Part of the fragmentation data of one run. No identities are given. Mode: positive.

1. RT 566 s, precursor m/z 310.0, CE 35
{"ions": [[179.0, 158], [180.0, 162], [181.0, 195], [201.8, 184], [203.9, 266], [209.0, 136], [244.0, 310], [245.0, 252], [245.9, 748], [246.9, 160], [267.8, 661], [281.0, 146], [281.9, 1000], [282.9, 126]]}

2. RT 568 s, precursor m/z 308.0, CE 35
{"ions": [[129.9, 104], [161.9, 343], [178.9, 1000], [180.0, 120], [201.9, 135], [207.9, 70], [233.0, 203], [244.0, 408], [245.0, 126], [265.8, 269], [279.9, 473], [280.9, 82], [290.0, 89], [298.6, 108]]}

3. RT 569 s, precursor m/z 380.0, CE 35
{"ions": [[201.9, 59], [219.0, 667], [310.0, 125], [310.9, 399], [311.9, 1000], [312.9, 104], [361.0, 25], [363.0, 29]]}

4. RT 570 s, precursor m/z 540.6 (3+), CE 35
{"ions": [[491.2, 162], [491.4, 107], [497.6, 48], [509.4, 72], [509.8, 69], [510.2, 62], [525.4, 70], [526.1, 62], [679.8, 61], [680.2, 49], [736.3, 1000], [736.7, 695], [737.2, 323], [737.7, 110]]}

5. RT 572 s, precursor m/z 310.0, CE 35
{"ions": [[176.9, 105], [179.0, 115], [179.9, 184], [180.9, 131], [201.9, 202], [203.8, 248], [244.0, 358], [244.9, 267], [245.9, 727], [246.9, 240], [267.8, 756], [280.9, 103], [281.9, 1000], [283.0, 88]]}

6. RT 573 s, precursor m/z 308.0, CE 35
{"ions": [[129.9, 87], [161.9, 357], [174.9, 68], [178.9, 1000], [180.0, 86], [201.9, 183], [209.0, 79], [233.0, 191], [244.0, 453], [245.0, 128], [265.9, 335], [279.9, 537], [280.9, 62], [298.4, 80]]}

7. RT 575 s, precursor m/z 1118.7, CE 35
{"ions": [[380.9, 118], [941.2, 188], [963.0, 162], [984.9, 122], [994.5, 179], [1020.5, 91], [1054.6, 86], [1067.5, 125], [1068.3, 111], [1068.5, 227], [1071.3, 162], [1082.2, 92], [1099.5, 90], [1101.4, 1000]]}

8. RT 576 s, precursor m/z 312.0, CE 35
{"ions": [[203.9, 209], [205.9, 146], [210.9, 132], [245.0, 149], [245.9, 578], [247.0, 407], [247.9, 426], [249.0, 141], [268.7, 194], [268.9, 190], [269.9, 708], [270.9, 140], [282.9, 419], [283.8, 1000]]}

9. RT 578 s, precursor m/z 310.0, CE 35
{"ions": [[176.9, 121], [179.0, 127], [180.0, 137], [201.9, 126], [203.9, 239], [209.1, 166], [244.0, 414], [245.0, 204], [246.0, 595], [246.9, 173], [267.8, 586], [280.9, 172], [281.9, 1000], [282.9, 134]]}

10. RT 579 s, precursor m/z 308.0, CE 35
{"ions": [[129.9, 106], [161.9, 370], [174.8, 83], [179.0, 1000], [180.0, 96], [201.9, 230], [233.0, 145], [242.4, 88], [244.0, 704], [245.0, 239], [265.9, 426], [279.9, 688], [280.9, 102], [298.4, 83]]}

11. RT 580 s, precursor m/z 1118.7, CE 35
{"ions": [[712.9, 136], [806.7, 265], [842.6, 113], [845.8, 254], [852.3, 159], [926.4, 169], [943.5, 164], [997.4, 209], [1043.4, 180], [1044.8, 195], [1059.2, 145], [1083.4, 240], [1083.9, 140], [1101.4, 1000]]}

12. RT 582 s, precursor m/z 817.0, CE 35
{"ions": [[343.9, 80], [345.9, 148], [347.8, 75], [437.9, 402], [438.9, 76], [439.9, 1000], [440.9, 113], [441.9, 446], [531.8, 90], [532.1, 74], [533.9, 165], [535.7, 68], [535.9, 73], [618.9, 75]]}

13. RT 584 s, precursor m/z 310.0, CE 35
{"ions": [[176.9, 90], [178.9, 83], [180.0, 136], [201.9, 140], [203.9, 266], [243.9, 339], [244.9, 208], [246.0, 705], [246.9, 137], [267.8, 652], [268.9, 91], [280.9, 142], [281.9, 1000], [282.9, 129]]}

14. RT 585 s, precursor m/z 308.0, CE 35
{"ions": [[129.9, 144], [161.9, 250], [174.9, 77], [179.0, 974], [179.9, 114], [201.9, 295], [209.0, 170], [233.0, 185], [243.9, 850], [245.0, 238], [265.9, 818], [279.9, 1000], [280.9, 107], [298.5, 88]]}

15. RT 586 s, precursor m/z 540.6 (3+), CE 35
{"ions": [[404.6, 118], [491.2, 178], [491.7, 132], [497.6, 74], [498.2, 55], [509.4, 87], [509.9, 81], [525.4, 71], [525.6, 75], [680.1, 55], [736.2, 945], [736.7, 1000], [737.2, 454], [737.8, 108]]}

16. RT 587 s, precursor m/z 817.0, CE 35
{"ions": [[242.0, 74], [343.9, 102], [345.9, 192], [347.8, 64], [437.9, 539], [439.9, 1000], [440.9, 136], [441.9, 424], [442.9, 71], [457.3, 75], [457.6, 65], [533.9, 118], [535.8, 69], [619.0, 79]]}

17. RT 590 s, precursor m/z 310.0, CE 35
{"ions": [[176.9, 117], [179.9, 74], [201.8, 124], [203.9, 201], [243.9, 265], [244.9, 151], [245.1, 154], [246.0, 601], [247.0, 154], [266.9, 82], [267.8, 607], [280.9, 149], [281.9, 1000], [282.9, 101]]}

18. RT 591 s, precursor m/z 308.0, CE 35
{"ions": [[129.9, 107], [161.8, 165], [174.9, 128], [179.0, 698], [180.0, 106], [201.9, 416], [209.0, 155], [233.0, 186], [244.0, 1000], [244.9, 209], [245.1, 176], [265.9, 609], [279.9, 994], [280.9, 153]]}

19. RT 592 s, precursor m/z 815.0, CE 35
{"ions": [[242.0, 78], [343.9, 207], [345.8, 122], [437.8, 907], [438.8, 133], [439.9, 1000], [441.0, 75], [441.9, 237], [455.6, 86], [531.8, 111], [533.8, 145], [616.9, 88], [619.0, 71], [796.4, 69]]}

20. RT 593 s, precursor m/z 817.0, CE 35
{"ions": [[244.0, 71], [343.9, 141], [345.8, 135], [347.9, 117], [437.9, 353], [438.9, 71], [439.8, 1000], [440.9, 137], [441.8, 303], [442.0, 291], [457.5, 72], [531.9, 87], [533.7, 106], [534.0, 158]]}

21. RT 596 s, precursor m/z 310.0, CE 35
{"ions": [[176.9, 100], [180.0, 105], [201.9, 134], [203.9, 241], [209.0, 145], [244.0, 341], [245.0, 230], [246.0, 745], [247.0, 232], [266.9, 71], [267.8, 737], [280.9, 131], [281.9, 1000], [282.9, 96]]}

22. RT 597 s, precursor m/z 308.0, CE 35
{"ions": [[129.9, 112], [161.9, 158], [174.9, 156], [178.9, 610], [179.9, 102], [201.8, 397], [209.0, 159], [232.8, 82], [233.1, 87], [243.9, 956], [245.0, 294], [265.8, 677], [279.9, 1000], [280.9, 170]]}

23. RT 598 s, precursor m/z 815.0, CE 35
{"ions": [[241.9, 123], [243.9, 51], [343.9, 146], [345.9, 169], [437.9, 674], [438.9, 139], [439.1, 105], [439.9, 1000], [440.9, 64], [441.9, 158], [457.5, 87], [532.0, 90], [533.9, 209], [535.6, 50]]}

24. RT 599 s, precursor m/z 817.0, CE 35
{"ions": [[241.9, 127], [244.0, 81], [343.9, 106], [346.0, 181], [347.9, 113], [437.8, 416], [438.7, 98], [439.9, 1000], [440.9, 155], [441.9, 473], [457.4, 123], [531.6, 73], [533.9, 158], [618.8, 75]]}

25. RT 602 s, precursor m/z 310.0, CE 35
{"ions": [[174.9, 71], [176.9, 93], [201.8, 145], [203.9, 208], [209.0, 92], [210.0, 73], [243.9, 343], [245.0, 196], [245.9, 647], [246.9, 268], [267.8, 689], [281.0, 118], [281.9, 1000], [282.9, 97]]}

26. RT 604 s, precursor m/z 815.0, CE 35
{"ions": [[241.9, 76], [343.9, 135], [345.9, 153], [437.9, 779], [438.9, 142], [439.9, 1000], [440.9, 120], [441.9, 209], [455.4, 58], [457.4, 95], [532.0, 81], [533.9, 108], [617.0, 65], [738.7, 85]]}

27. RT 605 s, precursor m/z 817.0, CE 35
{"ions": [[242.0, 94], [343.9, 97], [344.2, 65], [345.9, 140], [347.9, 72], [437.9, 450], [438.8, 112], [439.9, 1000], [440.9, 145], [441.9, 484], [457.5, 102], [457.7, 63], [533.8, 165], [777.8, 60]]}

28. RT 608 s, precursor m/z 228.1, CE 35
{"ions": [[169.0, 1000], [170.0, 92]]}

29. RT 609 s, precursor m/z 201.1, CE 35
{"ions": [[115.9, 61], [157.0, 1000], [158.0, 102], [183.0, 38]]}

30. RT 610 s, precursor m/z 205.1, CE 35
{"ions": [[101.8, 28], [102.0, 27], [118.9, 28], [119.1, 28], [144.0, 244], [159.0, 137], [159.9, 24], [160.9, 22], [162.0, 846], [163.0, 63], [170.0, 30], [187.0, 59], [188.0, 1000], [188.9, 98]]}

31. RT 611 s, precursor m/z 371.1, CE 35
{"ions": [[135.9, 1000], [136.9, 75], [199.9, 27], [218.0, 137], [236.0, 227], [294.9, 35], [296.9, 22]]}

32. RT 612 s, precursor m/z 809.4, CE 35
{"ions": [[609.2, 114], [665.7, 141], [666.4, 76], [679.9, 565], [680.2, 301], [722.4, 112], [722.7, 132], [727.9, 54], [736.4, 1000], [736.8, 716], [787.8, 135], [788.3, 156], [793.2, 79], [793.4, 95]]}

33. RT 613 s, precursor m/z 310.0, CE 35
{"ions": [[176.8, 166], [179.0, 160], [179.9, 207], [180.1, 188], [180.9, 167], [203.9, 280], [244.0, 354], [244.9, 216], [246.0, 755], [246.8, 156], [247.0, 190], [267.8, 652], [281.9, 1000], [282.9, 154]]}

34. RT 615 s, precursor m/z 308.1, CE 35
{"ions": [[162.0, 252], [174.9, 46], [178.9, 1000], [179.9, 71], [201.8, 112], [207.9, 69], [233.0, 192], [243.9, 301], [245.0, 99], [246.0, 45], [265.8, 284], [279.9, 331], [281.9, 64], [290.1, 70]]}

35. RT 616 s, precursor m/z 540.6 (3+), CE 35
{"ions": [[491.2, 199], [491.8, 158], [497.5, 79], [497.7, 67], [509.5, 130], [509.9, 95], [525.4, 102], [525.6, 72], [582.5, 67], [680.3, 71], [736.3, 955], [736.7, 1000], [737.2, 363], [737.7, 123]]}

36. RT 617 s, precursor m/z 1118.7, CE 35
{"ions": [[652.8, 249], [858.8, 246], [896.0, 332], [906.5, 442], [963.1, 328], [1019.6, 520], [1022.2, 305], [1058.2, 273], [1060.4, 278], [1068.8, 258], [1069.9, 435], [1101.1, 1000], [1101.4, 887], [1101.6, 853]]}

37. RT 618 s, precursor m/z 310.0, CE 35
{"ions": [[162.9, 135], [178.9, 337], [180.0, 514], [180.9, 346], [201.9, 118], [203.9, 189], [243.9, 260], [245.0, 168], [245.9, 615], [246.9, 171], [267.9, 541], [268.9, 124], [281.0, 118], [281.9, 1000]]}

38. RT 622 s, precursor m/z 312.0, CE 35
{"ions": [[180.9, 157], [181.9, 134], [203.9, 281], [205.8, 100], [211.0, 94], [244.9, 109], [245.9, 612], [246.9, 363], [247.9, 383], [268.9, 251], [269.8, 571], [282.9, 410], [284.0, 1000], [284.9, 139]]}

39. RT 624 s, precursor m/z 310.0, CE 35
{"ions": [[161.9, 224], [162.9, 235], [163.9, 218], [179.0, 922], [179.9, 1000], [180.9, 645], [203.8, 186], [234.0, 229], [235.0, 148], [244.0, 222], [245.0, 171], [246.0, 514], [267.9, 445], [281.9, 629]]}

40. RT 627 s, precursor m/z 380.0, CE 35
{"ions": [[202.0, 67], [219.0, 724], [309.9, 133], [311.0, 461], [311.9, 1000], [312.9, 128], [345.1, 22], [360.9, 28], [363.0, 34]]}

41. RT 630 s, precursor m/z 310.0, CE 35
{"ions": [[161.9, 322], [162.9, 253], [163.9, 226], [179.0, 919], [180.0, 1000], [181.0, 618], [203.9, 307], [234.0, 239], [244.0, 335], [245.0, 214], [246.0, 743], [246.9, 189], [267.9, 728], [281.9, 987]]}

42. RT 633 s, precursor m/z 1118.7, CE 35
{"ions": [[666.6, 213], [774.9, 166], [810.8, 235], [888.2, 194], [931.6, 155], [966.6, 160], [976.8, 197], [987.2, 215], [994.6, 155], [1018.8, 177], [1020.1, 202], [1021.0, 391], [1036.8, 220], [1101.4, 1000]]}

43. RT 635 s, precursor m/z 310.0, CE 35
{"ions": [[178.9, 178], [180.0, 227], [181.0, 142], [201.9, 121], [203.9, 255], [244.0, 247], [245.0, 185], [246.0, 726], [247.0, 167], [267.9, 616], [268.9, 92], [280.9, 130], [281.9, 1000], [282.9, 92]]}

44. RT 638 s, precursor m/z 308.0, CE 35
{"ions": [[129.9, 111], [161.9, 336], [174.9, 175], [178.9, 1000], [180.0, 116], [201.8, 241], [232.9, 272], [243.9, 654], [245.0, 184], [265.9, 467], [275.5, 96], [280.0, 664], [290.1, 89], [291.0, 115]]}

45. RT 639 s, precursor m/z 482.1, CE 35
{"ions": [[161.8, 46], [179.0, 128], [308.0, 1000], [308.9, 97], [353.0, 509], [353.9, 44], [406.9, 40], [439.9, 372], [440.9, 70], [441.9, 208], [457.2, 44], [457.4, 48], [457.6, 35], [459.4, 31]]}

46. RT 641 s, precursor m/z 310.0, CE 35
{"ions": [[176.9, 87], [180.0, 84], [201.9, 99], [203.9, 225], [208.9, 70], [243.9, 275], [245.0, 161], [246.0, 565], [247.0, 161], [267.8, 549], [268.9, 71], [281.0, 113], [281.9, 1000], [282.9, 115]]}

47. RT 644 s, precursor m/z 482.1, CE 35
{"ions": [[161.9, 33], [179.0, 147], [308.0, 1000], [309.0, 106], [352.9, 521], [353.9, 70], [407.0, 46], [439.9, 272], [440.6, 29], [440.9, 50], [441.8, 125], [457.5, 27], [459.5, 23], [464.8, 31]]}

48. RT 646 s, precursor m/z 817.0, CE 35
{"ions": [[242.0, 63], [343.8, 80], [345.9, 150], [347.9, 83], [437.9, 416], [438.8, 100], [439.9, 1000], [440.9, 155], [441.9, 455], [443.8, 53], [457.5, 46], [531.8, 47], [533.9, 112], [618.9, 54]]}

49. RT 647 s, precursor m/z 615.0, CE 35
{"ions": [[355.0, 31], [404.9, 93], [423.0, 1000], [423.9, 114], [484.0, 68]]}

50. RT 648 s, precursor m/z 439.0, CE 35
{"ions": [[304.9, 24], [332.9, 65], [376.9, 54], [393.8, 1000], [394.8, 148], [395.8, 26], [402.9, 91], [403.9, 21], [419.8, 88], [420.9, 911], [421.9, 161]]}

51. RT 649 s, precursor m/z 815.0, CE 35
{"ions": [[242.0, 105], [343.9, 156], [345.9, 137], [437.9, 827], [438.9, 184], [439.9, 1000], [440.9, 99], [441.9, 316], [457.4, 53], [457.6, 53], [531.8, 112], [533.9, 144], [535.9, 56], [619.0, 60]]}

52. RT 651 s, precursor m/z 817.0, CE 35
{"ions": [[242.0, 97], [343.9, 115], [345.9, 198], [347.9, 68], [437.9, 372], [438.9, 116], [439.9, 1000], [440.9, 178], [441.9, 457], [442.9, 83], [457.4, 63], [531.9, 69], [533.9, 151], [535.9, 79]]}

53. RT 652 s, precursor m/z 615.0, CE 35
{"ions": [[404.8, 88], [422.9, 1000], [423.9, 91], [484.1, 32]]}

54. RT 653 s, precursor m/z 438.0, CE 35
{"ions": [[304.9, 23], [314.9, 22], [332.8, 51], [376.8, 31], [393.9, 1000], [394.8, 117], [402.9, 89], [418.8, 44], [419.8, 55], [420.8, 604]]}

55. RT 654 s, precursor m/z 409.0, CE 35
{"ions": [[214.9, 43], [215.9, 36], [274.7, 24], [274.9, 21], [318.9, 109], [346.9, 94], [362.8, 64], [372.8, 49], [389.9, 39], [390.9, 1000], [391.9, 125]]}

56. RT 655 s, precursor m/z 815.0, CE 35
{"ions": [[241.9, 140], [343.9, 173], [345.9, 151], [437.9, 805], [438.9, 154], [439.9, 1000], [440.9, 88], [441.9, 238], [455.5, 66], [457.6, 72], [531.7, 70], [531.9, 75], [533.9, 161], [619.1, 61]]}

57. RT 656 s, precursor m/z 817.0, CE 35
{"ions": [[241.9, 84], [244.0, 82], [344.0, 69], [345.7, 136], [345.9, 126], [347.8, 80], [437.8, 482], [438.8, 72], [439.1, 82], [439.9, 1000], [440.9, 146], [441.8, 471], [533.9, 178], [535.9, 59]]}

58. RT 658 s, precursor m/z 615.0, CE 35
{"ions": [[355.1, 22], [404.9, 93], [406.0, 23], [422.9, 1000], [423.9, 102], [484.0, 48]]}

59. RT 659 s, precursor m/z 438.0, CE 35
{"ions": [[304.9, 34], [314.8, 25], [332.9, 53], [376.9, 39], [393.9, 1000], [394.9, 97], [402.8, 80], [418.9, 43], [419.8, 69], [420.8, 729]]}

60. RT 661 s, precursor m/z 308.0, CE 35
{"ions": [[129.9, 49], [174.9, 125], [178.9, 26], [192.8, 58], [201.9, 76], [211.9, 1000], [212.4, 111], [212.9, 51], [242.5, 30], [244.0, 201], [244.9, 62], [265.9, 122], [279.9, 216], [298.5, 36]]}

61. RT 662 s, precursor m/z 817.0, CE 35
{"ions": [[242.0, 57], [243.9, 50], [343.8, 67], [345.9, 119], [347.7, 51], [437.9, 318], [438.9, 71], [439.9, 1000], [440.9, 120], [441.9, 356], [442.9, 49], [533.9, 112], [535.8, 68], [619.1, 51]]}

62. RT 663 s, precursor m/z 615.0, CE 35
{"ions": [[355.2, 21], [404.9, 104], [422.9, 1000], [423.9, 115], [484.1, 57]]}

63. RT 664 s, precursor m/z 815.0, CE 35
{"ions": [[242.0, 106], [343.9, 187], [345.9, 192], [347.9, 61], [437.9, 827], [438.9, 128], [439.9, 1000], [440.8, 85], [441.0, 78], [441.9, 239], [457.6, 76], [531.9, 106], [533.9, 126], [619.1, 78]]}

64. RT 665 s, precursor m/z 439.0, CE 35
{"ions": [[305.0, 28], [314.8, 26], [332.8, 75], [333.9, 22], [376.8, 36], [393.9, 1000], [394.9, 143], [395.7, 24], [395.8, 28], [402.9, 96], [403.9, 26], [419.8, 81], [420.8, 990], [421.8, 172]]}

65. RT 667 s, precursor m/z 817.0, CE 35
{"ions": [[241.9, 84], [244.0, 52], [343.9, 109], [345.9, 150], [347.9, 77], [437.9, 399], [438.9, 98], [439.9, 1000], [440.9, 165], [441.9, 473], [442.9, 66], [457.5, 81], [533.9, 131], [535.8, 82]]}

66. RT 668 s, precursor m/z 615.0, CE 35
{"ions": [[355.0, 29], [404.9, 102], [405.9, 24], [423.0, 1000], [423.9, 113], [484.0, 65], [485.0, 20]]}

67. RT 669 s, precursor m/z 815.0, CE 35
{"ions": [[242.0, 83], [341.9, 52], [343.9, 137], [345.8, 145], [437.9, 720], [438.9, 153], [439.8, 1000], [440.8, 99], [441.8, 240], [455.5, 71], [455.7, 59], [457.5, 73], [532.0, 72], [533.8, 124]]}

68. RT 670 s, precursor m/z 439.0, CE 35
{"ions": [[304.8, 23], [305.0, 22], [314.8, 24], [332.8, 97], [376.8, 51], [393.8, 911], [394.9, 171], [395.9, 27], [402.9, 142], [419.8, 88], [420.9, 1000], [421.8, 159]]}

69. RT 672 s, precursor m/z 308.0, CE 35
{"ions": [[129.9, 91], [174.9, 155], [192.8, 83], [201.8, 121], [209.0, 47], [211.9, 1000], [212.4, 161], [212.9, 84], [242.5, 60], [243.9, 315], [244.9, 124], [265.8, 264], [279.9, 307], [298.6, 70]]}

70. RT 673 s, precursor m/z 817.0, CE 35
{"ions": [[241.9, 62], [242.0, 63], [343.9, 94], [345.9, 155], [347.8, 64], [437.9, 271], [438.9, 99], [439.9, 1000], [440.8, 173], [441.9, 440], [532.0, 60], [534.0, 95], [535.8, 75], [619.0, 61]]}

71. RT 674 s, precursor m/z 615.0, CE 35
{"ions": [[355.1, 44], [404.9, 91], [422.9, 1000], [423.9, 86], [484.1, 100], [484.9, 21]]}

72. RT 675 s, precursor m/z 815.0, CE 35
{"ions": [[241.9, 96], [343.9, 169], [345.9, 171], [437.9, 944], [438.8, 110], [439.0, 104], [439.9, 1000], [440.9, 105], [441.8, 215], [455.5, 91], [531.7, 83], [531.9, 177], [533.9, 100], [619.0, 65]]}

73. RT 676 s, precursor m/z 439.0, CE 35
{"ions": [[304.7, 27], [304.8, 31], [332.9, 84], [376.8, 35], [377.0, 35], [393.8, 786], [394.9, 112], [396.0, 24], [402.8, 96], [419.9, 112], [420.8, 1000], [421.8, 159]]}

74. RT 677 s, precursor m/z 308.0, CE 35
{"ions": [[130.0, 137], [174.9, 170], [192.9, 67], [201.9, 138], [208.9, 64], [212.0, 1000], [212.4, 157], [243.9, 397], [245.0, 151], [265.8, 302], [275.5, 104], [280.0, 445], [280.9, 55], [298.5, 83]]}

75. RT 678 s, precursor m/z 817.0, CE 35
{"ions": [[242.0, 80], [244.0, 66], [343.9, 89], [345.9, 157], [347.9, 76], [437.9, 302], [438.8, 74], [439.8, 1000], [440.9, 163], [441.9, 460], [443.0, 65], [531.9, 59], [533.9, 141], [535.9, 81]]}

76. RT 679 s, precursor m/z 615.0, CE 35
{"ions": [[355.1, 94], [404.9, 108], [422.9, 1000], [423.9, 132], [484.1, 168], [485.1, 39], [486.0, 23]]}

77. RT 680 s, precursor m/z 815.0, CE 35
{"ions": [[241.9, 122], [341.9, 48], [343.9, 178], [345.8, 171], [437.9, 929], [438.9, 153], [439.9, 1000], [440.9, 81], [441.9, 252], [455.5, 58], [457.3, 52], [457.6, 74], [531.9, 117], [533.9, 115]]}

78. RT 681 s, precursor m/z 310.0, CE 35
{"ions": [[176.9, 157], [201.9, 150], [203.9, 263], [211.9, 214], [212.4, 178], [243.9, 323], [244.9, 256], [245.9, 670], [247.0, 207], [266.9, 83], [267.8, 665], [281.0, 161], [281.9, 1000], [282.9, 132]]}

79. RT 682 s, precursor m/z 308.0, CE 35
{"ions": [[130.0, 338], [174.9, 208], [201.9, 398], [209.0, 118], [211.9, 838], [212.5, 228], [242.5, 110], [244.0, 919], [244.9, 289], [265.9, 560], [269.5, 153], [275.5, 163], [279.9, 1000], [298.6, 348]]}

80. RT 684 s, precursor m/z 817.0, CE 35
{"ions": [[242.0, 103], [343.8, 117], [345.9, 250], [347.9, 95], [437.9, 473], [438.9, 115], [439.9, 1000], [440.9, 206], [441.9, 562], [457.3, 75], [457.7, 68], [533.8, 173], [536.1, 57], [618.9, 98]]}

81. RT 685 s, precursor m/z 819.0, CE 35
{"ions": [[242.0, 64], [242.2, 66], [244.0, 61], [346.0, 194], [348.0, 163], [437.9, 223], [439.9, 1000], [440.9, 207], [441.9, 742], [442.9, 166], [443.8, 161], [533.9, 127], [535.6, 81], [535.9, 105]]}

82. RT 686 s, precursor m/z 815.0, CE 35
{"ions": [[241.9, 122], [341.9, 60], [343.9, 223], [345.8, 136], [437.9, 871], [438.8, 95], [439.8, 1000], [440.8, 80], [441.9, 174], [455.6, 52], [531.9, 109], [533.9, 141], [618.8, 56], [619.0, 61]]}

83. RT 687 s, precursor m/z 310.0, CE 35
{"ions": [[174.9, 80], [176.9, 104], [201.9, 150], [203.9, 200], [209.0, 96], [212.4, 149], [244.0, 289], [245.0, 208], [246.0, 635], [246.9, 174], [267.9, 500], [280.9, 152], [282.0, 1000], [283.0, 98]]}

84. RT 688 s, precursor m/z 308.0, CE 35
{"ions": [[129.9, 328], [174.9, 183], [201.9, 349], [209.0, 116], [212.0, 970], [244.0, 1000], [245.0, 211], [265.9, 658], [269.6, 133], [275.5, 175], [279.9, 982], [280.9, 99], [298.5, 245], [298.9, 97]]}

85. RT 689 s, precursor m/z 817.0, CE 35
{"ions": [[241.9, 80], [343.9, 97], [345.7, 85], [346.0, 168], [347.9, 86], [437.9, 495], [438.9, 92], [439.9, 1000], [441.0, 235], [441.9, 611], [533.7, 100], [533.9, 109], [535.9, 95], [619.0, 67]]}

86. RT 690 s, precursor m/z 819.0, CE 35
{"ions": [[242.0, 75], [343.9, 73], [345.9, 151], [347.9, 176], [437.9, 195], [439.9, 1000], [440.9, 215], [441.9, 977], [442.8, 158], [443.8, 156], [457.5, 94], [533.9, 114], [535.8, 123], [621.0, 75]]}

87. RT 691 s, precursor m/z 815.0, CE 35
{"ions": [[241.9, 95], [243.9, 59], [343.9, 170], [345.8, 154], [347.9, 67], [437.9, 663], [438.9, 171], [439.8, 1000], [440.8, 119], [441.9, 255], [457.7, 73], [531.9, 77], [533.9, 122], [618.9, 60]]}

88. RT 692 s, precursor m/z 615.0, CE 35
{"ions": [[355.1, 59], [404.9, 79], [422.9, 1000], [423.9, 70], [484.0, 140], [485.0, 37], [595.0, 26]]}

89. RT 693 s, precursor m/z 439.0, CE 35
{"ions": [[304.6, 28], [304.9, 28], [314.8, 30], [332.9, 90], [376.9, 81], [393.9, 911], [394.9, 134], [395.9, 22], [402.9, 140], [403.9, 25], [419.7, 82], [420.0, 68], [420.8, 1000], [421.8, 142]]}

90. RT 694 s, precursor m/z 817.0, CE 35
{"ions": [[244.0, 61], [343.9, 69], [345.9, 157], [347.9, 63], [437.9, 427], [438.7, 62], [438.9, 106], [439.9, 1000], [440.9, 201], [441.9, 356], [533.8, 96], [534.0, 118], [535.9, 60], [619.2, 57]]}

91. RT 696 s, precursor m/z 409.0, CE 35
{"ions": [[215.0, 53], [216.0, 43], [216.9, 27], [274.8, 25], [318.8, 93], [346.9, 78], [362.8, 55], [372.9, 41], [390.0, 32], [390.9, 1000], [391.9, 127]]}

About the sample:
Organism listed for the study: Lotus japonicus
Mass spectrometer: LTQ-FT (Thermo Fisher Scientific)
Sample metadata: organism: Lotus japonicus; ecotype: MG-20; tissue: stem
Dataset: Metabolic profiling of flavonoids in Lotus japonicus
